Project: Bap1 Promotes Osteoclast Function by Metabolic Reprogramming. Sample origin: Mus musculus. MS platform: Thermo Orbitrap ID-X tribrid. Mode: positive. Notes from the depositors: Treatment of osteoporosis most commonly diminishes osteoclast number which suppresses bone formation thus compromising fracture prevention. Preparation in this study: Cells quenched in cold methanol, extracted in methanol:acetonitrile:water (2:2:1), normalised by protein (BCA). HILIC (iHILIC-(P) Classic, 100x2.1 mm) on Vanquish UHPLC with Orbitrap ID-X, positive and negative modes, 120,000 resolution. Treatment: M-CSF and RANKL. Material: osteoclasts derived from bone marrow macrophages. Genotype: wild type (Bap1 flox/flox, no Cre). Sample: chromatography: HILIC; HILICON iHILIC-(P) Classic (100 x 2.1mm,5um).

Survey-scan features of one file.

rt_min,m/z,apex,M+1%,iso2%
6.03,333.213,1.2e5,-,-
6.03,315.203,9.5e4,-,-
6.03,83.060,9.1e4,-,-
6.03,560.341,7.1e4,-,-
6.03,244.153,6.8e4,-,-
6.03,718.379,6.0e4,179,-
6.03,657.868,4.9e4,-,-
6.03,104.037,4.6e4,-,-
6.03,392.196,4.6e4,-,-
6.03,442.917,3.8e4,-,-
6.06,374.240,2.2e5,20,-
6.06,310.176,1.6e5,-,-
6.06,338.182,1.6e5,-,-
6.06,487.288,1.1e5,-,-
6.06,402.246,7.6e4,-,-
6.06,543.301,7.3e4,64,-
6.06,596.304,6.0e4,-,-
6.06,343.165,6.0e4,-,-
6.06,941.162,5.1e4,-,-
6.06,475.288,4.7e4,-,-
6.06,245.113,4.6e4,-,-
6.06,554.330,3.0e4,-,-
6.09,150.112,1.7e5,-,-
6.09,411.224,1.7e5,-,-
6.09,632.337,1.6e5,26,-
6.09,249.108,1.1e5,-,-
6.09,414.271,1.0e5,-,-
6.09,74.024,8.6e4,-,-
6.09,485.283,5.2e4,-,-
6.09,336.088,4.5e4,-,-
6.09,270.169,3.5e4,-,-
6.12,206.127,1.5e5,-,-
6.12,411.246,1.5e5,-,-
6.12,116.034,1.3e5,-,-
6.12,87.055,9.6e4,-,-
6.12,217.130,8.8e4,-,-
6.12,346.020,7.2e4,-,-
6.12,274.151,6.8e4,-,-
6.12,570.337,5.8e4,-,-
6.12,441.209,5.6e4,-,-
6.12,282.120,4.5e4,-,-
6.12,426.246,4.1e4,-,-
6.12,243.145,3.9e4,-,-
6.15,101.071,1.7e5,-,-
6.15,227.642,8.0e4,-,-
6.15,616.367,7.3e4,-,-
6.15,314.684,6.6e4,-,-
6.15,300.203,5.9e4,-,-
6.15,418.241,5.4e4,-,-
6.15,776.414,5.2e4,-,-
6.15,73.790,4.2e4,-,-
6.15,73.791,4.1e4,-,-
6.15,528.314,4.1e4,-,-
6.15,624.310,3.4e4,-,-
6.15,474.942,3.1e4,-,-
6.15,282.064,2.8e4,-,-
6.15,335.175,2.4e4,-,-
6.18,454.277,1.2e5,-,-
6.18,537.799,7.7e4,48,-
6.18,375.199,5.7e4,-,-
6.18,148.073,5.6e4,-,-
6.18,256.153,4.9e4,-,-
6.18,561.778,4.4e4,-,-
6.18,118.123,4.1e4,-,-
6.18,276.169,4.0e4,-,-
6.18,542.330,3.4e4,-,-
6.18,235.640,3.0e4,-,-
6.18,567.289,2.7e4,-,-
6.18,423.732,2.7e4,-,-
6.18,432.246,2.0e4,-,-
6.20,357.225,1.9e5,19,-
6.20,123.055,1.8e5,-,-
6.20,331.209,1.4e5,15,-
6.20,519.289,1.1e5,-,-
6.20,306.130,9.6e4,-,-
6.20,458.236,8.7e4,-,-
6.20,246.145,7.1e4,-,-
6.20,531.278,5.6e4,-,-
6.20,569.815,5.5e4,-,-
6.20,585.310,4.6e4,58,-
6.20,473.120,4.3e4,-,-
6.20,670.389,3.7e4,-,-
6.20,125.071,3.3e4,-,-
6.20,169.058,3.2e4,-,-
6.20,515.293,3.0e4,-,-
6.20,333.190,2.4e4,-,-
6.20,420.245,2.2e4,-,-
6.23,569.314,1.7e5,-,-
6.23,477.114,1.3e5,-,-
6.23,156.042,9.5e4,-,-
6.23,303.203,9.4e4,-,-
6.23,464.083,9.0e4,-,-
6.23,260.172,8.8e4,-,-
6.23,391.201,8.7e4,-,-
6.23,293.159,7.7e4,-,-
6.23,289.187,7.6e4,-,-
6.23,347.193,7.5e4,-,-
6.23,680.804,7.1e4,-,-
6.23,473.283,5.1e4,-,-
6.23,390.082,4.8e4,-,-
6.23,99.055,4.3e4,-,-
6.23,674.321,4.3e4,-,-
6.23,572.331,3.6e4,-,-
6.23,471.293,3.5e4,-,-
6.23,189.123,3.3e4,-,-
6.23,511.299,2.9e4,-,-
6.23,430.266,2.9e4,-,-
6.23,207.627,2.8e4,-,-
6.23,684.689,2.4e4,-,-
6.23,378.243,1.8e4,-,-
6.26,414.246,2.0e5,22,-
6.26,420.093,1.6e5,-,-
6.26,367.150,9.9e4,-,-
6.26,168.044,9.1e4,-,-
6.26,194.085,6.8e4,-,-
6.26,445.277,6.0e4,-,-
6.26,132.102,5.7e4,-,-
6.26,714.390,5.3e4,26,-
6.26,72.044,4.8e4,-,-
6.26,335.038,4.6e4,-,-
6.26,357.188,4.6e4,-,-
6.26,353.027,4.5e4,-,-
6.26,416.214,4.3e4,-,-
6.26,588.335,3.5e4,-,-
6.26,430.222,2.7e4,-,-
6.26,444.245,2.7e4,-,-
6.26,546.300,2.6e4,-,-
6.26,127.087,2.2e4,-,-
6.26,124.076,1.5e4,-,-
6.29,333.172,9.0e4,-,-
6.29,457.277,6.7e4,-,-
6.29,117.066,4.9e4,-,-
6.29,643.316,4.8e4,-,-
6.29,571.309,4.7e4,-,-
6.29,444.257,4.5e4,-,-
6.29,544.308,3.9e4,-,-
6.29,173.021,3.6e4,-,-
6.29,615.854,3.5e4,95,-
6.29,665.337,3.4e4,-,-
6.29,448.253,2.8e4,-,-
6.29,288.203,2.3e4,-,-
6.29,532.309,2.1e4,-,-
6.29,118.064,2.1e4,-,-
6.29,637.365,1.6e4,-,-
6.32,86.060,2.5e5,-,-
6.32,728.363,2.3e5,84,-
6.32,286.158,1.7e5,31,-
6.32,416.250,1.5e5,17,-
6.32,404.250,1.3e5,22,-
6.32,431.261,7.7e4,-,-
6.32,112.051,7.5e4,-,-
6.32,219.098,6.5e4,-,-
6.32,531.288,5.6e4,-,-
6.32,650.263,5.0e4,-,-
6.32,651.321,4.2e4,-,-
6.32,572.303,4.1e4,-,-
6.32,516.314,3.9e4,-,-
6.32,306.664,3.8e4,-,-
6.32,501.278,3.5e4,-,-
6.32,207.124,2.8e4,-,-
6.32,416.737,2.8e4,-,-
6.32,518.293,2.8e4,-,-
6.32,357.698,2.7e4,-,-
6.32,503.283,2.6e4,-,-
6.32,530.786,2.6e4,-,-
6.32,430.230,1.8e4,-,-
6.35,678.342,8.2e4,-,-
6.35,367.139,8.1e4,-,-
6.35,315.080,6.5e4,-,-
6.35,414.091,6.5e4,-,-
6.35,125.000,3.3e4,-,-
6.35,289.164,3.2e4,-,-
6.35,185.070,2.6e4,-,-
6.35,308.064,2.2e4,-,-
6.38,601.312,1.5e5,43,-
6.38,97.028,1.4e5,-,-
6.38,286.151,1.3e5,-,-
6.38,430.086,1.1e5,-,-
6.38,76.039,1.0e5,-,-
6.38,400.075,8.3e4,-,-
6.38,508.109,7.0e4,-,-
6.38,594.300,6.4e4,-,-
6.38,231.098,5.5e4,-,-
6.38,213.016,4.2e4,-,-
6.38,649.079,4.1e4,-,-
6.38,345.106,3.9e4,-,-
6.38,491.223,3.9e4,-,-
6.38,466.262,3.3e4,-,-
6.38,401.214,2.7e4,-,-
6.38,109.076,2.0e4,-,-
6.38,403.730,1.9e4,-,-
6.41,479.788,2.1e5,50,-
6.41,347.204,1.9e5,13,-
6.41,262.051,1.7e5,-,-
6.41,118.086,1.2e5,-,-
6.41,390.235,6.7e4,-,-
6.41,471.785,6.1e4,44,-
6.41,425.214,6.0e4,-,-
6.41,377.239,5.9e4,-,-
6.41,447.256,5.8e4,-,-
